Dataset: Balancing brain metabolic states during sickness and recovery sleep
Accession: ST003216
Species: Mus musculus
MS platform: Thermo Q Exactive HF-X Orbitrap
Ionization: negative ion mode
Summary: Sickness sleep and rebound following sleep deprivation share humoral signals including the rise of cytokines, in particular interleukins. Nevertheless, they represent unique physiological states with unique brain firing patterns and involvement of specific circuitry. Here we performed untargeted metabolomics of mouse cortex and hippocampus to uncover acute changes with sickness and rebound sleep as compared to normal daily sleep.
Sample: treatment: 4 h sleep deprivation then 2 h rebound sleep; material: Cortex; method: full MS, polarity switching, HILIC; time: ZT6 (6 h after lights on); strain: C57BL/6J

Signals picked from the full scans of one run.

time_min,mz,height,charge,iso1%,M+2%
0.11,101.0607,4.5e6,-,-,-
0.16,93.0345,4.1e6,-,-,-
0.16,93.0013,6.9e5,-,-,-
0.20,87.0451,3.7e6,-,-,-
0.20,112.9855,8.4e5,-,-,-
0.20,123.0215,4.8e5,-,-,-
0.22,157.1233,4.5e6,-,-,-
0.22,121.0294,4.2e6,-,-,-
0.22,78.9590,4.0e5,-,-,-
0.28,109.0406,7.7e5,-,-,-
0.28,91.0301,3.6e5,-,-,-
0.28,82.0410,3.0e5,-,-,-
0.30,106.0410,3.2e6,-,-,-
0.30,93.0013,7.5e5,-,-,-
0.30,151.0399,5.5e5,-,-,-
0.34,93.0345,3.7e6,-,-,-
0.35,115.0764,4.9e6,-,-,-
0.37,128.0353,4.9e6,-,-,-
0.37,101.0243,6.0e5,-,-,-
0.37,123.0215,4.8e5,-,-,-
0.39,121.0294,4.4e6,-,-,-
0.39,151.0400,5.6e5,-,-,-
0.41,93.0345,4.3e6,-,-,-
0.41,78.9590,4.5e5,-,-,-
0.43,123.0216,5.0e5,-,-,-
0.45,101.0607,4.4e6,-,-,-
0.45,83.0251,1.1e6,-,-,-
0.45,115.0400,9.8e5,-,-,-
0.45,116.9285,8.5e5,-,-,-
0.45,93.0013,7.6e5,-,-,-
0.47,157.1233,4.3e6,-,-,-
0.47,129.0920,2.6e6,-,-,-
0.47,89.0244,1.5e6,-,-,-
0.47,107.0363,8.0e5,-,-,-
0.47,135.9450,7.9e5,-,-,-
0.47,136.0515,4.1e5,-,-,-
0.47,82.0411,3.9e5,-,-,-
0.47,148.0516,3.5e5,-,-,-
0.47,163.0625,3.1e5,-,-,-
0.47,124.0515,3.0e5,-,-,-
0.49,87.0451,3.7e6,-,-,-
0.51,101.0607,4.3e6,-,-,-
0.51,93.0345,4.0e6,-,-,-
0.51,85.0295,8.2e5,-,-,-
0.53,157.1233,4.3e6,-,-,-
0.53,116.9284,7.2e5,-,-,-
0.54,255.2329,3.0e6,-,-,-
0.56,151.0400,6.3e5,-,-,-
0.58,106.0410,4.4e6,1,5,-
0.58,109.0406,1.2e6,1,4,-
0.58,91.0301,5.4e5,-,-,-
0.58,132.0566,4.7e5,-,-,-
0.58,120.0566,3.6e5,-,-,-
0.58,121.0519,3.4e5,-,-,-
0.58,145.0519,3.2e5,-,-,-
0.58,134.0359,3.0e5,-,-,-
0.64,102.0560,4.8e5,-,-,-
0.70,93.0345,3.8e6,-,-,-
0.72,123.0215,4.8e5,-,-,-
0.72,78.9590,4.4e5,-,-,-
0.75,128.0352,4.6e6,-,-,-
0.75,121.0294,4.1e6,-,-,-
0.75,73.0294,2.8e6,-,-,-
0.75,112.9855,8.2e5,-,-,-
0.75,151.0399,6.1e5,-,-,-
0.77,143.1076,3.1e6,-,-,-
0.77,84.0090,1.2e6,-,-,-
0.77,116.9284,6.5e5,-,-,-
0.77,102.0559,4.7e5,-,-,-
0.79,101.0607,4.2e6,-,-,-
0.79,135.9450,8.3e5,-,-,-
0.79,76.9700,4.3e5,-,-,-
0.81,87.0451,3.6e6,-,-,-
0.83,93.0345,4.0e6,-,-,-
0.85,101.0607,4.3e6,-,-,-
0.85,121.0294,4.2e6,-,-,-
0.85,73.0294,2.9e6,-,-,-
0.85,123.0215,4.9e5,-,-,-
0.87,166.9935,1.0e6,-,-,-
0.89,106.0409,1.9e6,-,-,-
0.91,84.0090,1.1e6,-,-,-
0.94,151.0399,6.1e5,-,-,-
0.98,166.9935,9.8e5,-,-,-
1.00,112.0515,8.4e5,1,7,-
1.00,112.9855,8.1e5,-,-,-
1.02,128.0352,4.2e6,-,-,-
1.02,87.0450,3.6e6,-,-,-
1.02,106.0409,2.7e6,-,-,-
1.02,109.0406,8.5e5,-,-,-
1.02,107.0362,8.4e5,-,-,-
1.02,132.0565,4.7e5,-,-,-
1.02,121.0518,4.7e5,-,-,-
1.02,163.0623,4.5e5,-,-,-
1.02,136.0514,3.6e5,-,-,-
1.02,134.0358,3.2e5,-,-,-
1.02,148.0515,3.2e5,-,-,-
1.04,115.0763,4.9e6,-,-,-
1.04,73.0294,2.7e6,-,-,-
1.08,101.0607,4.3e6,-,-,-
1.08,157.1232,4.3e6,-,-,-
